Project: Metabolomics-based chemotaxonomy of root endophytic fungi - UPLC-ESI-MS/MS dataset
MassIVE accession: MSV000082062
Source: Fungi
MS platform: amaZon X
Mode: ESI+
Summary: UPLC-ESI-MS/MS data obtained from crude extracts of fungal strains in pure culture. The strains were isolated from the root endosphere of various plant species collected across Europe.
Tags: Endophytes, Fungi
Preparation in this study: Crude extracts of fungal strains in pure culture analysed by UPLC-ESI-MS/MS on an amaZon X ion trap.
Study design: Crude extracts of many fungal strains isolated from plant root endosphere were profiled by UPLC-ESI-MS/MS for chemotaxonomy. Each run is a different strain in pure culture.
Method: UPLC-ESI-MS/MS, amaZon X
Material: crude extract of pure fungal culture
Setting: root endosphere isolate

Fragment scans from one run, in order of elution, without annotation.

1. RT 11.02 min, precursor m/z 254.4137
- dominant, over 70%: 219.197, 237.207
- minor, 10 to 30%: 135.101, 149.146, 163.122, 209.004, 220.125, 235.048
- trace, up to 10%: 121.153, 123.117, 125.122, 137.145, 153.111, 190.973

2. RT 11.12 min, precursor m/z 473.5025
- dominant, over 70%: 454.217, 454.964, 455.224
- major, 30 to 70%: 254.147, 305.158, 350.241, 403.897, 409.682, 427.116, 432.927, 450.856, 456.109, 457.323, 466.705

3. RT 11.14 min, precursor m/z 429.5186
- dominant, over 70%: 311.316
- major, 30 to 70%: 312.293, 324.273, 367.195, 409.327, 410.286
- minor, 10 to 30%: 206.226, 329.984, 365.142, 411.183, 412.146
- trace, up to 10%: 325.249, 411.357, 425.150

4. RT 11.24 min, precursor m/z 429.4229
- dominant, over 70%: 311.284
- major, 30 to 70%: 410.254, 411.179
- minor, 10 to 30%: 261.917, 325.253, 329.184, 392.173
- trace, up to 10%: 285.142, 312.322, 324.269, 384.131, 387.107, 407.759, 411.307

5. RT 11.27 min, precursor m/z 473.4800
- dominant, over 70%: 455.318, 456.338
- minor, 10 to 30%: 377.284, 407.995, 410.997, 427.203, 433.050, 437.248, 438.405, 449.047, 451.241, 453.350, 454.161, 471.321

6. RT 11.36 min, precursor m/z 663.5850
- dominant, over 70%: 543.344
- major, 30 to 70%: 544.335
- minor, 10 to 30%: 545.347
- trace, up to 10%: 551.192, 552.224, 583.274, 607.254

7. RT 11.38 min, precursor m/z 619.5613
- dominant, over 70%: 499.302
- minor, 10 to 30%: 500.324, 539.294
- trace, up to 10%: 437.201, 448.720, 495.311, 501.355, 502.387, 507.652, 538.999, 540.321, 578.685, 601.193, 604.834

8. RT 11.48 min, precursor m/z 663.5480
- dominant, over 70%: 543.316
- major, 30 to 70%: 544.376, 607.272
- minor, 10 to 30%: 545.351, 551.225, 608.320, 645.272
- trace, up to 10%: 495.244, 552.188, 559.209, 563.238, 583.429, 646.186, 646.351

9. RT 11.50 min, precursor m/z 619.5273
- dominant, over 70%: 499.295
- major, 30 to 70%: 437.212, 500.353, 602.420
- minor, 10 to 30%: 381.341, 438.173, 495.242, 515.388, 539.285, 583.215, 600.254, 601.140, 601.460, 603.196

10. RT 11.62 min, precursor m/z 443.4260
- dominant, over 70%: 425.252, 429.021
- major, 30 to 70%: 261.099
- minor, 10 to 30%: 262.159, 308.086, 358.134, 399.255, 409.281, 413.173, 424.235, 426.255, 426.997, 428.240, 438.491

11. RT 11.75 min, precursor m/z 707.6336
- dominant, over 70%: 687.249, 693.300, 705.471
- major, 30 to 70%: 379.272, 587.361, 687.486, 687.862, 688.281, 689.125, 690.388, 701.362
- minor, 10 to 30%: 688.454, 702.363, 702.887

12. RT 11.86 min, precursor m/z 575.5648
- dominant, over 70%: 439.866, 559.456
- major, 30 to 70%: 239.140, 340.165, 366.017, 393.094, 438.709, 473.292, 474.392, 515.396, 531.071, 555.579, 556.404, 558.491

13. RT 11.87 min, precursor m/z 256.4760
- dominant, over 70%: 116.123
- major, 30 to 70%: 130.116, 158.161, 172.137
- minor, 10 to 30%: 100.104, 121.133, 135.159, 149.112, 186.216, 214.180
- trace, up to 10%: 107.091, 111.125, 128.140, 237.188

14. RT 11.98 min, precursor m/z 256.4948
- dominant, over 70%: 116.155
- major, 30 to 70%: 130.144, 158.076, 186.165, 200.153, 237.223
- minor, 10 to 30%: 109.122, 111.080, 121.110, 137.053, 172.214, 219.210, 233.816, 238.245

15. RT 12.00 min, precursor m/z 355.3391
- dominant, over 70%: 308.117, 313.091
- major, 30 to 70%: 312.816
- minor, 10 to 30%: 253.178, 266.099, 309.058, 330.705, 331.798, 332.900, 333.118, 336.010, 336.230, 337.231, 341.337

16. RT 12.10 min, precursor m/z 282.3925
- dominant, over 70%: 247.232, 265.242
- minor, 10 to 30%: 135.157, 149.175, 163.145, 248.216, 266.260
- trace, up to 10%: 121.150, 123.163, 128.160, 151.174, 153.150, 177.196, 191.160

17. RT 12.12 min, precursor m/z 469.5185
- dominant, over 70%: 325.147
- major, 30 to 70%: 335.128, 451.252, 452.113
- minor, 10 to 30%: 299.108, 353.291, 359.678, 395.270, 405.088, 408.084, 412.678, 445.739, 447.483, 450.275

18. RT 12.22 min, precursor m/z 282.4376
- dominant, over 70%: 247.221, 265.221
- minor, 10 to 30%: 135.113, 149.120, 163.153, 177.178, 248.223, 266.203
- trace, up to 10%: 109.141, 121.128, 123.130, 137.066, 191.177, 226.210

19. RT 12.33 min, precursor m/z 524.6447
- dominant, over 70%: 313.284, 359.216
- major, 30 to 70%: 359.700, 360.177
- minor, 10 to 30%: 314.258, 360.670
- trace, up to 10%: 239.198, 331.004, 331.261, 357.683, 358.203, 361.189, 387.195, 479.216

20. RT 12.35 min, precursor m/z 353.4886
- dominant, over 70%: 235.271
- major, 30 to 70%: 153.022, 207.238, 296.115, 313.115, 334.303
- minor, 10 to 30%: 258.078, 335.146, 338.148, 349.395
- trace, up to 10%: 242.887

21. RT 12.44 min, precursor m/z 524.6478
- dominant, over 70%: 313.248, 359.214
- major, 30 to 70%: 360.198
- minor, 10 to 30%: 314.293, 359.713, 360.677, 479.145
- trace, up to 10%: 331.152, 332.250, 357.718, 358.263, 387.164, 480.222, 481.211

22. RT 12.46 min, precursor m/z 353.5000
- dominant, over 70%: 334.133, 335.140
- major, 30 to 70%: 167.022, 233.053, 279.053, 292.178, 299.115, 310.120, 311.106, 331.274, 333.274, 340.114, 347.084

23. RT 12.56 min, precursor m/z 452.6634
- dominant, over 70%: 312.388
- minor, 10 to 30%: 313.359
- trace, up to 10%: 172.225

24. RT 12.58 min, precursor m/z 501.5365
- dominant, over 70%: 482.333, 485.167
- major, 30 to 70%: 305.156, 336.180, 429.803, 435.977, 442.235, 443.170, 454.235, 469.169, 483.112, 483.316, 492.262, 492.767

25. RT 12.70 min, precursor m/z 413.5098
- dominant, over 70%: 396.386
- minor, 10 to 30%: 273.033, 336.234, 394.237, 395.313
- trace, up to 10%: 163.169, 236.022, 258.992, 286.995, 301.048, 324.177, 371.094, 382.420, 396.052

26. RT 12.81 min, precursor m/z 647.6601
- dominant, over 70%: 441.258
- major, 30 to 70%: 385.180, 591.317
- minor, 10 to 30%: 329.188, 347.135, 386.212, 442.268, 592.334
- trace, up to 10%: 235.025, 291.143, 367.216, 480.183, 535.294, 629.307

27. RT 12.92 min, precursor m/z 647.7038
- dominant, over 70%: 441.274
- major, 30 to 70%: 591.367
- minor, 10 to 30%: 291.045, 347.039, 385.169, 442.282, 592.319, 629.396, 631.122
- trace, up to 10%: 386.242, 457.493, 497.161, 604.485, 611.166

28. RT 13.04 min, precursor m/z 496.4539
- dominant, over 70%: 454.005
- major, 30 to 70%: 455.072
- minor, 10 to 30%: 397.312, 421.295, 439.329, 454.717, 456.062, 474.373, 474.696, 475.275, 476.427, 479.198, 480.296
- trace, up to 10%: 477.384

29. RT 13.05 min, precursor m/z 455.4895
- dominant, over 70%: 412.974
- major, 30 to 70%: 309.140, 413.206, 415.082, 432.195, 433.504
- minor, 10 to 30%: 365.185, 396.943, 413.993, 414.294, 415.803, 434.374, 434.531, 435.360

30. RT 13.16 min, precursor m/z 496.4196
- dominant, over 70%: 381.276, 479.291
- major, 30 to 70%: 439.297, 454.019
- minor, 10 to 30%: 345.259, 353.179, 355.192, 382.264, 437.208, 440.270, 467.208, 477.249, 478.256, 480.303

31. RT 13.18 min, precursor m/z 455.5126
- dominant, over 70%: 413.135, 423.306, 437.196, 438.309
- major, 30 to 70%: 313.269, 315.104, 341.103, 412.148, 414.834, 415.180, 432.854, 436.457, 439.299, 453.452

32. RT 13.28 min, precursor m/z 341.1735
- dominant, over 70%: 285.252
- major, 30 to 70%: 111.097, 123.116
- minor, 10 to 30%: 137.113, 149.189, 151.016, 163.111, 177.053, 187.050, 195.122, 198.946, 267.222, 286.246
- trace, up to 10%: 201.041

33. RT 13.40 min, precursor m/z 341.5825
- dominant, over 70%: 285.310
- major, 30 to 70%: 109.055, 111.120, 123.140, 186.211, 323.327, 325.156
- minor, 10 to 30%: 152.997, 167.189, 183.068, 192.955, 265.709, 322.779, 328.787

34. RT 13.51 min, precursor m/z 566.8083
- dominant, over 70%: 341.286, 387.209
- major, 30 to 70%: 387.699, 388.168
- minor, 10 to 30%: 342.323, 388.709, 389.233, 415.184
- trace, up to 10%: 267.085, 359.140, 386.210, 491.241, 507.244, 509.159

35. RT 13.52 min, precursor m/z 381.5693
- dominant, over 70%: 179.171
- major, 30 to 70%: 145.145, 227.200, 234.053, 265.210, 299.147, 301.929, 325.334, 363.192
- minor, 10 to 30%: 134.991, 285.209, 338.333, 362.272, 365.209

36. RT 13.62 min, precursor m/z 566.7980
- dominant, over 70%: 341.274, 387.231
- major, 30 to 70%: 387.734, 388.220
- minor, 10 to 30%: 342.280, 385.745, 388.712, 389.172, 551.424
- trace, up to 10%: 254.130, 359.258, 386.258, 415.178, 507.244

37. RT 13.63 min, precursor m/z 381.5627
- dominant, over 70%: 339.129
- major, 30 to 70%: 207.053, 267.135, 358.157, 362.419
- minor, 10 to 30%: 125.096, 215.209, 229.052, 252.038, 282.304, 313.188, 340.162, 341.178, 363.356

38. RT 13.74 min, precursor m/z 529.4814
- dominant, over 70%: 349.120, 471.253, 483.186, 485.187, 511.265
- major, 30 to 70%: 241.087, 372.132, 387.165, 417.212, 473.172, 482.047, 484.231, 493.373, 513.241

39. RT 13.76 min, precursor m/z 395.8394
- dominant, over 70%: 311.178
- major, 30 to 70%: 269.184, 377.305
- minor, 10 to 30%: 241.128, 251.160, 293.213, 307.174, 312.179, 325.229, 378.321
- trace, up to 10%: 227.081, 253.193, 271.124, 335.266

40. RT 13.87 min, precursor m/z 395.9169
- dominant, over 70%: 311.223, 377.328
- major, 30 to 70%: 269.116, 312.219
- minor, 10 to 30%: 241.089, 251.123, 253.128, 255.123, 281.232, 283.221, 293.124, 336.279, 360.053, 378.333

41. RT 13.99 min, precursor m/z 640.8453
- dominant, over 70%: 283.233
- minor, 10 to 30%: 284.244, 384.309, 395.358, 466.267, 519.261, 553.391, 595.326, 599.264, 623.522
- trace, up to 10%: 433.193, 581.164, 605.418, 622.946

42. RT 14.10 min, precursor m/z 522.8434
- dominant, over 70%: 298.341
- major, 30 to 70%: 270.319
- minor, 10 to 30%: 271.288, 299.354
- trace, up to 10%: 268.228, 296.361, 301.180, 460.805, 461.432, 465.194, 482.011, 505.279, 506.116, 515.147

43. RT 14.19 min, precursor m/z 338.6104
- dominant, over 70%: 303.292, 321.283
- minor, 10 to 30%: 163.160, 191.184, 240.229, 304.277, 322.280
- trace, up to 10%: 123.124, 135.127, 149.148, 205.258, 233.215, 254.182, 268.267

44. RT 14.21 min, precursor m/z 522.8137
- dominant, over 70%: 270.296, 298.333
- minor, 10 to 30%: 299.330, 411.382, 503.419, 505.374, 521.263
- trace, up to 10%: 195.078, 253.146, 464.411, 482.166, 482.818, 504.272, 506.671

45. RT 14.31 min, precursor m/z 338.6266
- dominant, over 70%: 303.294, 321.302
- minor, 10 to 30%: 304.267, 322.302
- trace, up to 10%: 111.134, 135.107, 149.121, 163.129, 170.200, 177.188, 191.173, 205.203, 240.194, 268.275

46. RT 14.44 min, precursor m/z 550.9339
- dominant, over 70%: 298.345
- minor, 10 to 30%: 299.248
- trace, up to 10%: 297.296, 300.340, 339.233, 392.972, 465.138, 467.167, 531.513

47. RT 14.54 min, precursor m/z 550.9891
- dominant, over 70%: 298.347
- minor, 10 to 30%: 299.304, 465.223
- trace, up to 10%: 296.277, 313.250, 343.194, 393.056, 405.268, 433.267, 435.235, 461.297, 531.181, 534.243, 549.369

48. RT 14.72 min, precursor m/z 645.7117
- dominant, over 70%: 333.150
- minor, 10 to 30%: 331.126, 334.108, 380.326, 589.350, 601.326, 632.334
- trace, up to 10%: 335.121, 409.741, 441.259, 473.174, 526.309, 636.930, 641.053

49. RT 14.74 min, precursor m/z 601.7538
- dominant, over 70%: 545.312
- major, 30 to 70%: 490.283, 546.241
- minor, 10 to 30%: 483.370, 491.200, 547.253
- trace, up to 10%: 265.157, 339.168, 349.229, 355.273, 383.391, 463.139, 503.210, 599.741

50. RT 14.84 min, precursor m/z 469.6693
- dominant, over 70%: 270.225
- major, 30 to 70%: 229.152, 283.183, 300.208, 327.204, 328.204, 328.657, 329.263, 337.108, 339.133, 413.320
- minor, 10 to 30%: 340.146, 392.228, 434.268

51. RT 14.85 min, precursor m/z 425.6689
- dominant, over 70%: 261.154, 379.151, 408.202
- major, 30 to 70%: 212.995, 244.262, 282.266, 285.086, 286.103, 312.272, 368.094, 378.302, 382.178, 406.362, 407.202

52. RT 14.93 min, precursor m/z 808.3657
- dominant, over 70%: 729.965, 793.960, 795.447
- major, 30 to 70%: 429.147, 474.257, 511.268, 591.221, 669.428, 696.714, 737.402, 747.460, 776.647, 794.460, 803.141

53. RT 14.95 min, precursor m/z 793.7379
- dominant, over 70%: 380.240, 424.224, 438.328, 467.148, 502.323, 549.365, 590.329, 627.799, 633.245, 633.471, 714.399, 721.428, 737.375, 771.088

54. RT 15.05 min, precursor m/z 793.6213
- dominant, over 70%: 511.257, 577.458, 601.447, 655.404, 767.488, 789.150, 790.071, 791.548
- major, 30 to 70%: 387.108, 395.705, 409.375, 495.897, 719.710, 768.337

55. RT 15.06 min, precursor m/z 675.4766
- dominant, over 70%: 389.142, 419.178, 670.539
- major, 30 to 70%: 541.279, 657.294, 670.876
- minor, 10 to 30%: 335.068, 390.097, 542.320, 655.560, 671.151, 671.364, 672.647, 673.420

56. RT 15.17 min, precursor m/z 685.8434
- dominant, over 70%: 681.431
- major, 30 to 70%: 681.637, 682.122, 683.501
- minor, 10 to 30%: 208.928, 522.115, 547.303, 601.397, 615.084, 615.375, 638.272, 651.523, 680.866, 681.863

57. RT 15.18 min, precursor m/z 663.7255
- dominant, over 70%: 607.306
- major, 30 to 70%: 551.299, 608.268
- minor, 10 to 30%: 495.256, 552.273
- trace, up to 10%: 496.248, 553.284, 607.688, 609.294

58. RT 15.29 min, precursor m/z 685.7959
- dominant, over 70%: 580.709
- minor, 10 to 30%: 613.210
- trace, up to 10%: 429.366

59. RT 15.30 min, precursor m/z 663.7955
- dominant, over 70%: 607.300
- major, 30 to 70%: 551.268, 608.287
- minor, 10 to 30%: 495.229, 552.238
- trace, up to 10%: 496.226, 552.818, 553.238, 609.247

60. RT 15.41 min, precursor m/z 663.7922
- dominant, over 70%: 607.325
- major, 30 to 70%: 551.270, 608.267
- minor, 10 to 30%: 495.279, 552.274
- trace, up to 10%: 496.252, 497.316, 553.295, 607.661, 609.301
